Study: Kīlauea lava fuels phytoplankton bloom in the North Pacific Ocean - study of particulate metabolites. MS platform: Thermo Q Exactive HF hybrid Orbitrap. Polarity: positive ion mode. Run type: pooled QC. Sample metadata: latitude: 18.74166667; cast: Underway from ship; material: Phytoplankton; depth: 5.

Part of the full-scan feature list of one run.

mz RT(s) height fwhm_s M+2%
139.007 517 3.6e4 6 -
197.020 517 5.9e4 5 -
271.003 517 5.7e4 8 -
222.599 517 5.2e4 6 -
284.041 517 3.9e4 8 -
333.167 517 3.6e4 3 -
209.117 517 3.5e4 4 -
311.185 517 5.2e5 4 -
209.077 517 8.6e4 7 -
200.991 517 5.3e4 9 -
356.243 517 4.1e4 4 -
101.769 517 4.0e4 4 -
102.301 517 3.5e4 3 -
111.522 518 5.0e4 5 -
132.035 518 4.3e4 7 -
94.547 518 1.3e5 5 -
245.175 518 8.5e4 3 -
365.175 518 3.8e4 3 -
95.050 519 2.0e5 2 -
167.548 519 8.0e4 13 -
141.983 519 3.6e4 3 -
94.546 519 1.7e5 6 -
197.020 520 5.1e4 4 -
90.009 520 3.4e4 5 -
111.522 520 5.5e4 5 -
331.248 521 3.4e4 3 -
102.092 521 6.6e4 10 -
357.169 521 3.9e4 2 -
141.983 521 3.5e4 3 -
111.021 522 4.5e5 3 -
200.991 522 4.6e4 19 -
95.050 522 1.8e5 3 -
343.296 523 1.2e5 3 -
188.563 523 2.0e5 9 -
277.180 523 4.8e4 4 -
130.008 524 2.1e5 81 -
102.027 524 8.0e4 5 -
197.020 524 4.8e4 3 -
102.041 524 7.6e4 6 -
141.983 524 4.5e4 7 -
122.557 524 3.4e4 6 -
209.077 524 1.1e5 3 -
102.092 524 6.0e4 2 -
167.070 524 6.0e4 9 -
111.024 524 3.8e4 2 -
113.518 524 3.3e4 11 -
94.546 525 1.4e5 5 -
151.005 525 4.0e4 39 -
208.575 525 7.9e5 24 -
319.054 525 3.0e5 15 -
216.096 525 1.1e5 17 -
380.095 525 7.6e4 16 -
190.058 525 5.7e4 6 -
329.040 525 4.7e4 8 -
150.027 525 3.5e4 11 -
180.544 525 3.3e4 6 -
95.050 525 4.0e5 5 -
196.048 525 3.3e5 14 -
199.181 525 1.4e5 11 -
274.090 525 1.1e5 5 -
148.112 525 9.2e4 19 -
159.030 525 7.4e4 13 -
172.153 525 6.9e4 18 -
187.126 525 6.3e4 5 -
293.999 525 6.2e4 16 -
209.573 525 4.6e4 24 -
317.091 525 4.3e4 9 -
189.561 525 4.1e4 5 -
142.996 525 3.6e4 14 -
181.072 525 3.5e4 5 -
128.107 525 3.4e4 31 -
103.956 526 2.0e5 63 -
167.548 526 1.2e5 13 -
216.094 526 7.9e4 19 -
199.054 526 5.8e4 11 -
186.185 526 5.4e4 13 -
109.524 526 5.0e4 17 -
160.023 526 5.0e4 16 -
185.115 526 4.7e4 7 -
214.064 526 4.5e4 12 -
213.283 526 3.4e4 8 -
387.180 526 3.1e5 3 -
404.207 526 2.1e5 3 -
339.069 526 1.9e5 13 -
370.066 526 1.6e5 15 34
432.238 526 1.1e5 3 -
279.159 526 1.1e5 16 -
391.284 526 1.1e5 19 -
215.087 526 9.1e4 18 -
102.092 526 7.6e4 4 -
228.232 526 6.0e4 5 -
198.185 526 5.8e4 9 -
142.004 526 4.6e4 16 -
262.050 526 3.4e4 23 -
279.030 526 3.4e4 10 -
215.089 526 1.6e5 15 -
189.060 526 1.5e5 11 -
217.089 526 1.2e5 19 -
196.550 526 6.2e4 8 -
197.020 526 5.2e4 5 -
214.115 526 4.9e4 6 -
182.027 527 3.6e4 22 -
343.772 527 3.7e4 9 -
335.860 527 3.6e4 18 -
195.102 528 1.5e5 19 -
167.982 528 3.5e4 120 -
198.017 528 3.5e4 4 -
122.558 528 3.9e4 5 -
103.534 528 3.4e4 4 -
111.021 528 4.7e5 7 -
218.157 528 4.0e4 11 -
209.077 529 1.1e5 2 -
158.003 529 3.8e5 75 -
95.050 529 3.1e5 1 -
111.522 529 5.0e4 8 -
156.991 530 1.8e5 12 -
274.993 530 7.8e4 118 -
167.070 530 6.0e4 7 -
111.541 530 3.3e5 86 -
276.989 530 4.7e4 109 -
199.988 531 7.7e5 4 -
103.956 531 1.9e5 11 -
102.027 531 8.7e4 8 -
111.021 531 4.7e5 4 -
94.546 531 1.4e5 6 -
209.077 531 1.2e5 2 -
141.983 531 4.3e4 9 -
122.538 531 4.3e4 12 -
288.253 531 3.3e4 5 -
197.020 532 4.5e4 4 -
102.041 532 8.1e4 7 -
144.994 532 3.8e4 5 -
163.001 532 3.8e4 12 -
122.557 532 3.8e4 7 -
94.546 532 1.5e5 5 -
220.079 532 4.6e4 8 -
139.007 532 3.4e4 6 -
178.123 533 2.1e5 865 -
276.913 533 1.6e5 448 -
188.563 533 3.3e5 7 -
209.077 533 1.1e5 10 -
237.020 534 3.3e4 59 -
195.121 534 1.8e5 770 -
156.991 534 1.7e5 3 -
295.190 534 1.3e5 3 -
277.180 534 1.3e5 3 -
102.027 534 8.0e4 6 -
222.597 534 6.3e4 7 -
230.248 535 8.1e4 4 -
268.881 535 6.1e4 83 -
299.201 535 3.8e4 4 -
183.988 535 4.5e4 4 -
267.159 535 3.7e4 3 -
337.857 535 3.6e4 16 -
95.050 536 2.4e5 7 -
102.092 536 6.2e4 2 -
99.014 536 4.3e4 21 -
179.014 536 4.0e4 74 -
199.988 536 7.1e5 3 -
131.035 536 4.1e4 6 -
143.562 536 3.6e4 38 -
244.227 537 6.3e4 5 -
307.227 537 3.7e4 3 -
156.991 538 1.7e5 3 -
193.102 539 2.8e5 3 -
225.029 539 2.3e5 468 -
355.175 539 4.7e4 5 -
192.096 539 8.7e5 3 4
135.097 539 8.6e5 3 -
134.090 539 1.5e5 3 -
102.028 539 8.9e4 4 -
102.092 539 7.7e4 5 -
136.100 539 6.8e4 3 -
249.149 539 6.0e4 3 -
164.101 539 5.7e4 2 -
191.089 539 5.1e4 3 -
251.128 539 4.4e4 6 -
268.179 539 4.3e4 2 -
313.179 539 2.4e5 3 -
359.243 539 2.4e5 3 -
307.097 540 8.3e4 3 -
231.138 540 5.1e4 3 -
111.021 540 4.8e5 9 -
111.522 540 4.9e4 5 -
183.988 540 3.6e4 5 -
101.769 540 3.6e4 6 -
188.563 541 2.4e5 9 -
94.546 541 1.3e5 9 -
102.041 541 9.2e4 8 -
122.556 541 5.1e4 8 -
102.301 541 3.6e4 4 -
156.991 542 1.7e5 3 -
141.983 542 4.3e4 6 -
221.077 542 8.2e4 9 -
215.980 542 2.2e5 47 -
94.546 542 1.4e5 8 -
209.043 543 2.5e5 464 -
212.986 543 3.7e4 11 -
90.009 543 3.4e4 15 -
174.034 543 8.3e4 331 -
